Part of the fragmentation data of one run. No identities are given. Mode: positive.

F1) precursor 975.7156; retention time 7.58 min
peaks <- data.frame(peak_mz = c(104.107, 466.327, 467.331, 508.370, 510.288, 510.390, 511.294, 511.393, 512.397),
  rel = c(5, 21, 4, 3, 4, 100, 2, 31, 4))

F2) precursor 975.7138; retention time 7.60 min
peaks <- data.frame(peak_mz = c(155.010, 466.325, 467.333, 508.375, 509.373, 510.294, 510.390, 511.298, 511.394, 512.392),
  rel = c(3, 18, 3, 19, 12, 5, 100, 2, 22, 3))

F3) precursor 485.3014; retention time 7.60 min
peaks <- data.frame(peak_mz = c(104.106, 172.956, 176.992, 195.003, 230.159, 246.987, 294.314, 295.318, 312.322, 341.272, 341.301, 342.304, 346.951, 347.292, 382.982, 427.257, 445.269, 445.333, 446.269, 461.235, 479.247, 480.248, 482.381),
  rel = c(2, 2, 13, 6, 2, 3, 3, 3, 5, 2, 8, 2, 3, 3, 2, 7, 100, 2, 8, 6, 5, 3, 2))

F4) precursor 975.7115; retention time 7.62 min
peaks <- data.frame(peak_mz = c(104.109, 105.113, 184.069, 204.094, 354.184, 393.201, 417.256, 447.237, 448.309, 465.347, 466.324, 467.328, 490.350, 508.372, 509.377, 510.291, 510.389, 511.394, 512.349, 512.393, 512.487, 532.808, 630.621, 632.627, 645.870, 755.116, 816.149, 911.451),
  rel = c(3, 4, 5, 5, 3, 4, 3, 3, 5, 4, 23, 7, 3, 98, 14, 23, 100, 33, 3, 10, 3, 3, 4, 4, 3, 3, 3, 3))

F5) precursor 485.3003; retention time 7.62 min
peaks <- data.frame(peak_mz = c(133.082, 143.107, 172.954, 176.993, 194.995, 221.016, 228.974, 229.043, 290.958, 294.313, 302.137, 339.269, 341.306, 342.309, 347.290, 353.198, 355.220, 364.965, 382.987, 421.270, 427.210, 427.260, 445.268, 445.389, 446.270, 462.126, 466.250, 482.365),
  rel = c(5, 3, 3, 18, 4, 3, 3, 3, 3, 6, 4, 3, 20, 4, 3, 2, 3, 4, 3, 3, 2, 4, 100, 3, 3, 2, 2, 3))

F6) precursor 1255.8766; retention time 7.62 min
peaks <- data.frame(peak_mz = c(184.073, 366.134, 466.330, 467.321, 506.291, 508.378, 509.381, 510.387, 533.386, 548.519, 603.554, 605.545, 606.548, 629.208, 746.591, 768.578, 786.595, 787.597, 788.541, 788.606, 789.632, 790.509, 790.560, 791.560, 792.776, 794.602, 795.590, 808.574),
  rel = c(19, 11, 100, 34, 9, 19, 8, 19, 8, 7, 7, 36, 20, 7, 11, 8, 31, 37, 11, 24, 10, 9, 24, 10, 7, 18, 7, 12))

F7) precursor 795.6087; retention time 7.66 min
peaks <- data.frame(peak_mz = c(184.073, 185.077, 606.554, 607.555, 795.605),
  rel = c(100, 8, 10, 11, 5))

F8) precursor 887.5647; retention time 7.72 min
peaks <- data.frame(peak_mz = c(123.120, 176.154, 184.073, 185.073, 203.181, 256.175, 265.246, 283.018, 339.282, 341.303, 343.264, 367.133, 492.349, 602.715, 613.504, 625.515, 626.512, 627.530, 628.541, 629.546, 630.546, 709.519, 718.918, 788.502, 796.523, 799.459, 884.777, 885.557),
  rel = c(7, 7, 33, 7, 11, 8, 8, 31, 8, 38, 7, 7, 10, 9, 7, 8, 13, 87, 37, 100, 20, 9, 7, 7, 8, 8, 7, 10))

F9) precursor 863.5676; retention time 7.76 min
peaks <- data.frame(peak_mz = c(123.119, 136.071, 137.129, 184.072, 245.221, 263.233, 264.280, 265.257, 267.263, 428.103, 505.233, 506.512, 562.505, 601.529, 602.521, 603.428, 603.537, 603.748, 604.527, 605.550, 606.555, 707.631, 765.540, 795.599, 802.587, 825.568, 831.994, 861.568),
  rel = c(7, 8, 7, 48, 7, 10, 12, 15, 17, 7, 8, 7, 7, 38, 38, 8, 78, 7, 32, 100, 17, 8, 13, 7, 7, 7, 9, 12))

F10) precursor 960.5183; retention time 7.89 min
peaks <- data.frame(peak_mz = c(120.079, 186.084, 237.122, 238.124, 239.131, 375.314, 546.256, 555.247, 683.312, 686.359, 704.277, 782.379, 783.368, 791.909, 842.462, 846.441, 875.487, 881.159, 889.991, 898.977, 899.992, 930.500, 931.202, 931.501, 931.825, 951.446, 956.039, 957.037),
  rel = c(21, 9, 100, 13, 10, 9, 9, 17, 18, 9, 12, 16, 9, 15, 11, 8, 9, 15, 8, 10, 13, 13, 13, 9, 8, 9, 24, 10))

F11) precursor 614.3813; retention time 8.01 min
peaks <- data.frame(peak_mz = c(96.042, 133.101, 138.054, 139.055, 144.059, 153.092, 168.066, 186.073, 189.114, 203.170, 204.088, 256.251, 264.267, 265.281, 265.317, 282.279, 303.133, 366.140, 367.133, 397.240, 490.506, 496.774, 502.504, 503.506, 520.510, 521.511, 522.519, 605.384),
  rel = c(6, 10, 84, 6, 6, 5, 36, 15, 10, 5, 21, 6, 100, 14, 5, 13, 6, 22, 5, 5, 7, 6, 12, 17, 50, 23, 9, 5))

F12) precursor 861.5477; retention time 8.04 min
peaks <- data.frame(peak_mz = c(97.101, 123.117, 184.074, 186.074, 193.156, 283.018, 323.179, 337.298, 340.186, 387.303, 430.187, 507.270, 508.270, 509.274, 518.842, 520.506, 576.434, 599.525, 601.516, 602.527, 603.526, 604.523, 605.545, 606.551, 628.532, 671.909, 697.555, 737.248),
  rel = c(7, 4, 35, 4, 4, 10, 4, 4, 4, 4, 3, 100, 37, 6, 4, 5, 4, 8, 26, 13, 41, 9, 17, 5, 4, 5, 3, 3))

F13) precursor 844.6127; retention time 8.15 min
peaks <- data.frame(peak_mz = c(95.086, 105.111, 111.118, 148.983, 184.072, 185.079, 202.127, 222.010, 261.170, 339.290, 349.281, 420.055, 430.249, 599.554, 637.548, 651.515, 656.567, 659.595, 661.599, 711.149, 725.907, 785.548, 786.546, 797.549, 841.645, 841.820, 842.577, 842.666),
  rel = c(5, 6, 10, 7, 100, 10, 5, 5, 5, 6, 5, 5, 6, 6, 9, 5, 13, 12, 5, 5, 5, 5, 5, 5, 8, 5, 5, 5))

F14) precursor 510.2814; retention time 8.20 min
peaks <- data.frame(peak_mz = c(104.105, 106.074, 161.131, 163.071, 184.069, 202.108, 202.132, 208.968, 209.186, 235.048, 264.267, 311.167, 319.198, 331.215, 337.205, 341.324, 378.178, 382.188, 397.149, 441.174, 453.217, 453.535, 454.227, 455.210, 459.201, 510.284),
  rel = c(4, 5, 5, 5, 7, 5, 6, 5, 5, 3, 3, 4, 3, 4, 4, 4, 5, 5, 11, 4, 33, 5, 12, 3, 3, 100))

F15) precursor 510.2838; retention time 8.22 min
peaks <- data.frame(peak_mz = c(104.106, 184.065, 193.080, 194.952, 230.107, 331.211, 343.189, 353.185, 363.306, 397.146, 409.232, 453.211, 454.261, 462.334, 478.342, 508.379, 510.280),
  rel = c(9, 6, 7, 6, 6, 6, 8, 9, 9, 5, 7, 33, 5, 8, 6, 15, 100))

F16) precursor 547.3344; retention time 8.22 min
peaks <- data.frame(peak_mz = c(133.968, 165.094, 184.073, 263.047, 263.119, 319.108, 320.115, 320.159, 375.171, 375.239, 376.180, 377.182, 381.286, 390.242, 431.229, 432.244, 433.236, 439.795, 449.238, 449.286, 487.307, 487.391, 488.299, 505.915, 509.274, 532.261, 544.169),
  rel = c(4, 2, 3, 5, 3, 38, 6, 2, 100, 3, 22, 6, 2, 2, 24, 8, 4, 3, 3, 3, 10, 2, 6, 2, 4, 3, 2))

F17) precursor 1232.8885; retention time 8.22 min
peaks <- data.frame(peak_mz = c(168.060, 184.073, 186.084, 204.099, 366.138, 367.132, 521.500, 655.556, 727.554, 742.579, 742.660, 743.579, 744.594, 745.589, 746.607, 746.750, 747.522, 747.602, 748.615, 769.674, 774.639, 787.586, 788.656, 790.567, 817.602, 818.544, 848.643, 1229.787),
  rel = c(5, 32, 5, 6, 34, 13, 5, 5, 5, 40, 5, 28, 9, 8, 100, 6, 5, 32, 16, 7, 5, 5, 6, 5, 5, 5, 5, 5))

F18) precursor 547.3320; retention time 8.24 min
peaks <- data.frame(peak_mz = c(165.084, 207.111, 263.047, 281.066, 282.030, 319.109, 319.188, 320.111, 337.134, 375.171, 376.176, 378.404, 385.350, 392.908, 407.258, 415.364, 431.232, 432.248, 433.237, 487.298, 488.298, 506.413, 507.420, 509.269, 527.328),
  rel = c(3, 5, 8, 5, 5, 34, 4, 7, 4, 100, 39, 3, 3, 3, 3, 4, 27, 11, 4, 12, 3, 4, 4, 4, 3))

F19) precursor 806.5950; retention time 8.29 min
peaks <- data.frame(peak_mz = c(86.114, 135.121, 146.981, 151.149, 164.999, 184.073, 185.075, 337.274, 339.292, 361.269, 363.295, 401.209, 413.328, 472.356, 510.279, 526.324, 603.533, 605.536, 606.550, 621.488, 625.516, 626.511, 665.593, 747.489, 749.508, 750.513, 795.642, 804.661),
  rel = c(3, 4, 7, 4, 3, 100, 9, 8, 3, 17, 4, 2, 2, 3, 3, 3, 6, 4, 3, 3, 10, 3, 4, 3, 10, 4, 3, 5))

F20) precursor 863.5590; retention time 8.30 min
peaks <- data.frame(peak_mz = c(95.081, 184.074, 186.075, 203.100, 265.235, 267.278, 314.283, 320.264, 341.300, 344.125, 357.145, 363.288, 364.173, 377.226, 389.312, 599.496, 600.498, 601.518, 602.520, 603.532, 604.536, 605.546, 606.547, 715.379, 763.482, 817.619, 843.480, 860.830),
  rel = c(8, 37, 12, 8, 7, 9, 8, 8, 8, 6, 6, 9, 8, 6, 15, 13, 16, 63, 17, 79, 17, 100, 27, 8, 7, 9, 7, 9))

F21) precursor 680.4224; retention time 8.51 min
peaks <- data.frame(peak_mz = c(125.000, 126.052, 184.074, 240.236, 265.271, 267.118, 268.126, 300.284, 325.191, 338.210, 354.295, 377.259, 396.131, 417.185, 472.244, 473.247, 495.269, 495.407, 547.326, 551.334, 555.198, 603.456, 607.406, 642.444, 677.386, 677.414, 678.400, 680.419),
  rel = c(3, 2, 18, 2, 2, 2, 3, 2, 3, 2, 2, 1, 2, 2, 3, 2, 4, 3, 3, 3, 2, 2, 2, 2, 2, 2, 4, 100))

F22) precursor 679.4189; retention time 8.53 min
peaks <- data.frame(peak_mz = c(86.094, 95.087, 97.067, 109.116, 123.115, 135.156, 137.129, 148.079, 184.074, 215.154, 237.145, 253.105, 268.122, 323.180, 325.180, 344.206, 357.232, 361.191, 379.279, 469.361, 471.231, 495.392, 497.249, 538.502, 538.543, 564.418, 677.462, 679.419),
  rel = c(2, 2, 2, 2, 2, 2, 2, 3, 19, 2, 2, 2, 3, 5, 2, 2, 4, 2, 2, 2, 2, 2, 2, 2, 2, 2, 2, 100))

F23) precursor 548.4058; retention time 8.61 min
peaks <- data.frame(peak_mz = c(93.069, 95.129, 108.085, 109.107, 119.086, 121.097, 123.118, 127.101, 133.069, 142.025, 155.016, 197.040, 198.211, 199.058, 264.273, 276.275, 278.283, 299.192, 374.376, 375.176, 375.381, 376.385, 378.411, 392.384, 407.274, 472.286, 528.384, 546.383),
  rel = c(5, 4, 5, 10, 7, 5, 8, 5, 9, 5, 11, 5, 6, 5, 7, 4, 5, 5, 100, 5, 31, 4, 5, 42, 4, 5, 9, 10))

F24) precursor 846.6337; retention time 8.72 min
peaks <- data.frame(peak_mz = c(86.109, 125.001, 146.984, 184.073, 185.074, 585.514, 586.523, 643.600, 659.593, 661.602, 663.565, 663.610, 784.537, 785.535, 786.549, 787.555, 789.570, 790.586, 791.582, 792.584, 842.594, 844.637),
  rel = c(3, 3, 4, 100, 2, 3, 2, 2, 6, 3, 3, 3, 3, 5, 7, 5, 9, 6, 5, 3, 2, 8))

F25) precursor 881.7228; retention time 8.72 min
peaks <- data.frame(peak_mz = c(184.073, 185.079, 186.076, 283.023, 601.520, 603.536, 604.533, 605.544, 625.520, 626.518, 819.604, 819.647, 821.626, 877.677, 878.693, 879.704, 881.721),
  rel = c(100, 9, 4, 2, 2, 2, 3, 4, 4, 2, 3, 2, 2, 3, 12, 11, 5))

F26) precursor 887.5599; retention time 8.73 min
peaks <- data.frame(peak_mz = c(117.069, 120.085, 149.095, 177.111, 183.069, 184.074, 283.018, 283.084, 287.242, 291.192, 339.284, 341.301, 407.733, 603.507, 615.432, 625.516, 627.530, 628.535, 629.554, 630.551, 630.577, 631.562, 703.397, 737.434, 757.906, 808.454, 884.733, 885.548),
  rel = c(9, 7, 8, 8, 8, 100, 19, 10, 7, 9, 14, 23, 13, 9, 7, 10, 79, 44, 65, 17, 19, 9, 9, 8, 11, 8, 16, 15))

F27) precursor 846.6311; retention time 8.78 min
peaks <- data.frame(peak_mz = c(87.101, 146.985, 162.953, 184.073, 184.119, 185.084, 339.292, 437.249, 606.545, 783.527, 785.541, 786.555, 787.540, 788.568, 789.573, 790.579, 791.464, 791.588, 844.616, 846.641),
  rel = c(3, 2, 2, 100, 2, 6, 2, 2, 2, 3, 6, 3, 4, 2, 10, 4, 2, 5, 7, 8))

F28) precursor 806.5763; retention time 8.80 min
peaks <- data.frame(peak_mz = c(119.082, 146.980, 184.073, 185.075, 337.272, 361.271, 363.288, 446.339, 603.527, 604.543, 605.550, 625.515, 626.518, 749.512, 750.506, 751.516, 802.655, 803.667),
  rel = c(2, 9, 100, 5, 5, 8, 3, 2, 3, 3, 4, 10, 2, 10, 4, 2, 4, 2))

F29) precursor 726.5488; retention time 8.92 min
peaks <- data.frame(peak_mz = c(131.086, 146.979, 184.071, 185.076, 186.077, 279.263, 307.299, 330.282, 337.273, 338.280, 339.289, 361.272, 363.285, 364.263, 392.292, 466.321, 542.490, 543.493, 544.504, 585.521, 586.523, 587.530, 588.537, 589.554, 666.481, 667.484, 668.495, 726.556),
  rel = c(4, 13, 25, 9, 5, 4, 6, 4, 48, 11, 36, 14, 4, 6, 11, 6, 99, 34, 3, 41, 18, 8, 4, 12, 100, 43, 9, 23))

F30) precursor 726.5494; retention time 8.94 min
peaks <- data.frame(peak_mz = c(95.086, 146.981, 184.072, 185.079, 186.075, 266.278, 306.279, 307.293, 337.273, 338.276, 339.289, 361.275, 362.274, 363.288, 392.293, 502.502, 542.490, 543.493, 544.496, 585.523, 586.523, 587.529, 589.556, 666.480, 667.486, 668.495, 669.484, 726.558),
  rel = c(5, 17, 35, 8, 5, 4, 6, 5, 43, 10, 47, 14, 5, 8, 8, 4, 100, 39, 7, 35, 11, 8, 10, 85, 44, 9, 9, 16))

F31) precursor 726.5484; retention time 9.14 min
peaks <- data.frame(peak_mz = c(86.098, 109.103, 119.088, 121.102, 146.983, 184.071, 185.076, 186.078, 307.296, 330.276, 337.273, 338.275, 339.288, 361.273, 363.288, 364.261, 392.293, 542.492, 543.495, 544.494, 585.525, 586.528, 587.534, 589.552, 666.484, 667.486, 668.488, 726.557),
  rel = c(5, 4, 4, 4, 17, 31, 11, 8, 5, 4, 56, 8, 49, 10, 8, 8, 14, 97, 35, 8, 47, 18, 8, 10, 100, 33, 8, 23))

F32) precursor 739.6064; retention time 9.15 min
peaks <- data.frame(peak_mz = c(146.982, 184.073, 185.074, 381.297, 382.304, 537.521, 683.498),
  rel = c(3, 100, 2, 12, 3, 2, 6))

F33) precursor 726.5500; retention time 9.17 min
peaks <- data.frame(peak_mz = c(146.980, 184.072, 185.074, 186.079, 263.240, 294.316, 307.303, 337.272, 338.276, 339.289, 340.288, 361.274, 363.289, 364.262, 390.272, 392.291, 520.509, 542.489, 543.493, 544.502, 585.525, 586.527, 587.533, 589.548, 666.483, 667.487, 668.491, 726.554),
  rel = c(15, 35, 13, 8, 4, 6, 6, 44, 12, 34, 4, 16, 5, 5, 5, 13, 4, 100, 50, 7, 52, 27, 12, 6, 86, 44, 6, 21))

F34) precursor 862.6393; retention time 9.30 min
peaks <- data.frame(peak_mz = c(144.104, 147.112, 184.073, 185.075, 186.082, 208.002, 283.014, 307.319, 333.320, 387.298, 490.371, 563.525, 575.623, 601.519, 603.532, 604.523, 605.557, 606.550, 657.328, 677.536, 682.709, 746.614, 797.520, 805.611, 858.587, 858.729, 859.729, 860.630),
  rel = c(4, 5, 100, 7, 10, 4, 4, 4, 4, 5, 4, 4, 5, 9, 13, 4, 5, 4, 5, 13, 5, 6, 4, 3, 6, 7, 8, 5))

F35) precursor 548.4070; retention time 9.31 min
peaks <- data.frame(peak_mz = c(81.072, 94.071, 98.982, 123.082, 138.129, 155.011, 184.072, 185.082, 198.142, 219.173, 253.278, 264.272, 265.269, 376.395, 377.397, 378.412, 394.403, 395.407, 396.405, 423.459, 440.223, 465.323, 474.368, 487.428, 502.316, 530.399, 532.414, 548.406),
  rel = c(2, 3, 3, 4, 3, 9, 3, 14, 3, 3, 3, 3, 3, 100, 24, 3, 37, 5, 3, 3, 2, 3, 12, 4, 3, 5, 3, 17))

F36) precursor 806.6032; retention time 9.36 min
peaks <- data.frame(peak_mz = c(146.981, 184.073, 185.077, 337.273, 361.274, 389.303, 603.525, 619.523, 625.520, 749.512, 802.673, 803.672),
  rel = c(8, 100, 10, 5, 9, 2, 3, 2, 6, 5, 2, 3))

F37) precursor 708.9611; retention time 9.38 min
peaks <- data.frame(peak_mz = c(184.073, 185.076, 186.078, 564.548, 687.572, 705.574, 706.496, 706.577),
  rel = c(100, 29, 11, 6, 3, 15, 2, 18))

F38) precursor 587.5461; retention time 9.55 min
peaks <- data.frame(peak_mz = c(104.109, 124.997, 135.107, 177.113, 184.077, 191.179, 193.116, 197.226, 199.081, 240.095, 259.289, 281.175, 284.184, 299.134, 309.116, 334.192, 419.237, 421.234, 455.414, 478.257, 502.326, 527.394, 529.353, 551.309, 567.340, 585.448, 587.546),
  rel = c(6, 8, 6, 6, 10, 5, 9, 7, 5, 3, 3, 4, 4, 4, 5, 4, 6, 3, 6, 4, 4, 4, 12, 7, 4, 4, 100))

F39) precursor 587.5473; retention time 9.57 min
peaks <- data.frame(peak_mz = c(104.105, 133.087, 162.130, 177.094, 181.072, 184.069, 237.143, 238.130, 240.105, 280.258, 285.134, 300.143, 313.155, 323.202, 326.167, 383.346, 414.264, 485.342, 529.341, 529.369, 530.351, 557.459, 585.441, 587.547),
  rel = c(14, 15, 6, 8, 7, 11, 6, 8, 7, 6, 7, 7, 6, 8, 9, 8, 6, 7, 10, 11, 7, 9, 8, 100))

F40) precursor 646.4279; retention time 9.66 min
peaks <- data.frame(peak_mz = c(164.070, 170.112, 184.066, 216.160, 217.117, 224.124, 245.136, 257.101, 257.149, 265.109, 278.142, 280.150, 280.259, 283.278, 300.121, 359.152, 388.362, 396.283, 414.262, 415.258, 467.332, 474.282, 534.305, 586.410, 590.400, 630.619, 646.427),
  rel = c(5, 9, 5, 9, 5, 7, 4, 5, 5, 7, 10, 20, 7, 7, 7, 7, 6, 6, 5, 6, 5, 26, 8, 27, 6, 5, 100))

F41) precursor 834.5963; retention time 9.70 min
peaks <- data.frame(peak_mz = c(146.981, 184.072, 185.077, 236.237, 237.240, 264.269, 265.268, 282.278, 361.272, 462.462, 474.469, 475.474, 492.478, 493.483, 649.516, 650.518, 651.529, 654.528, 773.509, 774.528, 775.521, 776.602, 777.596, 816.593, 817.573, 818.599, 832.581, 834.597),
  rel = c(9, 100, 9, 15, 5, 18, 7, 7, 12, 5, 10, 4, 46, 17, 10, 6, 5, 4, 8, 6, 4, 3, 3, 11, 4, 3, 11, 10))

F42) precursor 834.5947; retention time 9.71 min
peaks <- data.frame(peak_mz = c(86.096, 146.980, 184.073, 185.077, 236.238, 237.242, 254.247, 264.269, 265.271, 282.279, 361.275, 362.277, 474.460, 475.469, 492.477, 493.483, 649.523, 650.510, 651.526, 773.504, 774.512, 775.517, 776.532, 776.596, 816.587, 817.581, 832.582, 834.598),
  rel = c(3, 4, 100, 3, 15, 4, 4, 24, 6, 8, 8, 7, 7, 3, 34, 10, 8, 5, 5, 9, 4, 4, 3, 4, 5, 4, 10, 5))

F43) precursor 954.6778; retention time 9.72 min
peaks <- data.frame(peak_mz = c(89.072, 177.114, 184.072, 219.126, 387.371, 739.209, 767.588, 909.597, 950.731, 952.720, 954.677),
  rel = c(8, 7, 8, 6, 4, 6, 4, 4, 8, 8, 100))

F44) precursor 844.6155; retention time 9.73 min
peaks <- data.frame(peak_mz = c(83.089, 146.979, 184.072, 185.079, 534.388, 639.562, 660.601, 661.615, 783.525, 784.518, 785.559, 786.543, 789.560, 840.668, 842.611, 842.650, 844.618),
  rel = c(3, 3, 100, 7, 2, 2, 3, 3, 4, 4, 4, 2, 2, 2, 6, 6, 5))

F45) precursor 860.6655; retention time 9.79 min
peaks <- data.frame(peak_mz = c(89.058, 104.131, 125.001, 133.085, 134.087, 135.102, 169.190, 175.098, 177.114, 184.073, 185.077, 186.077, 219.121, 221.144, 304.201, 309.194, 341.338, 342.345, 385.364, 389.299, 799.529, 843.628, 844.641, 856.711, 857.718, 858.600, 858.722, 860.666),
  rel = c(5, 2, 4, 14, 3, 3, 3, 4, 7, 100, 15, 3, 3, 3, 3, 3, 7, 3, 3, 5, 4, 3, 4, 10, 12, 6, 6, 17))

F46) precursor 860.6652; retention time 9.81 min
peaks <- data.frame(peak_mz = c(89.060, 107.074, 117.096, 133.087, 177.113, 184.074, 185.077, 193.145, 262.251, 263.252, 280.267, 353.214, 389.307, 500.482, 501.497, 518.491, 519.501, 520.497, 603.530, 800.532, 842.595, 843.591, 843.637, 856.722, 857.721, 858.596, 858.728, 860.663),
  rel = c(3, 3, 3, 13, 8, 100, 10, 3, 13, 3, 3, 3, 3, 5, 4, 23, 8, 2, 3, 3, 7, 3, 3, 11, 4, 4, 6, 14))

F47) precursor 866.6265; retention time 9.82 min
peaks <- data.frame(peak_mz = c(124.996, 151.152, 162.954, 184.071, 184.106, 185.073, 263.250, 268.013, 271.000, 282.275, 297.009, 305.982, 306.995, 337.276, 389.372, 521.609, 608.577, 617.411, 681.588, 687.566, 735.531, 810.598, 811.543, 836.622, 862.616, 863.651, 864.671, 866.631),
  rel = c(7, 7, 13, 100, 18, 9, 8, 12, 7, 8, 10, 16, 9, 8, 9, 7, 7, 7, 11, 9, 8, 9, 7, 7, 18, 11, 18, 62))

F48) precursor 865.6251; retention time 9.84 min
peaks <- data.frame(peak_mz = c(184.074, 185.077, 208.000, 262.254, 263.252, 264.251, 280.269, 306.984, 437.211, 441.237, 518.494, 518.532, 519.507, 520.498, 533.584, 602.541, 683.607, 720.666, 721.627, 740.517, 804.539, 806.505, 806.562, 809.524, 810.580, 862.646, 863.600, 865.617),
  rel = c(100, 7, 4, 23, 9, 4, 3, 5, 4, 4, 10, 4, 12, 4, 4, 4, 4, 4, 5, 5, 3, 5, 4, 4, 4, 7, 5, 23))

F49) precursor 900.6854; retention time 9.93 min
peaks <- data.frame(peak_mz = c(184.073, 221.141, 277.149, 325.018, 368.126, 461.276, 590.483, 625.525, 626.516, 717.604, 744.608, 767.578, 782.601, 805.536, 841.837, 842.598, 898.663, 900.689),
  rel = c(100, 8, 8, 8, 5, 5, 6, 8, 5, 8, 7, 5, 5, 7, 6, 9, 6, 12))

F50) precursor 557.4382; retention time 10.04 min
peaks <- data.frame(peak_mz = c(113.058, 255.257, 282.278, 553.933, 557.439),
  rel = c(2, 2, 1, 2, 100))

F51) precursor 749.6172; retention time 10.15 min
peaks <- data.frame(peak_mz = c(184.073, 185.076, 186.078, 361.274, 605.547, 606.552, 746.596, 747.602),
  rel = c(100, 11, 3, 3, 10, 7, 4, 2))

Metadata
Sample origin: Homo sapiens
Mass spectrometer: maXis
Preparation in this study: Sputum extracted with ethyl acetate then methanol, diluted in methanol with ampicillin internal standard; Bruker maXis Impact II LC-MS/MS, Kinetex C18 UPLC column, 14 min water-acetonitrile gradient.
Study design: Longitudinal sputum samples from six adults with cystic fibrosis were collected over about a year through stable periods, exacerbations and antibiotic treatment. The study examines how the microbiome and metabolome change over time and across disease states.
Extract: ethyl acetate and methanol
Method: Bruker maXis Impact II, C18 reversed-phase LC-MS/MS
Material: sputum
Clinical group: cystic fibrosis
Title: Longitudinal CF Sputum Samples
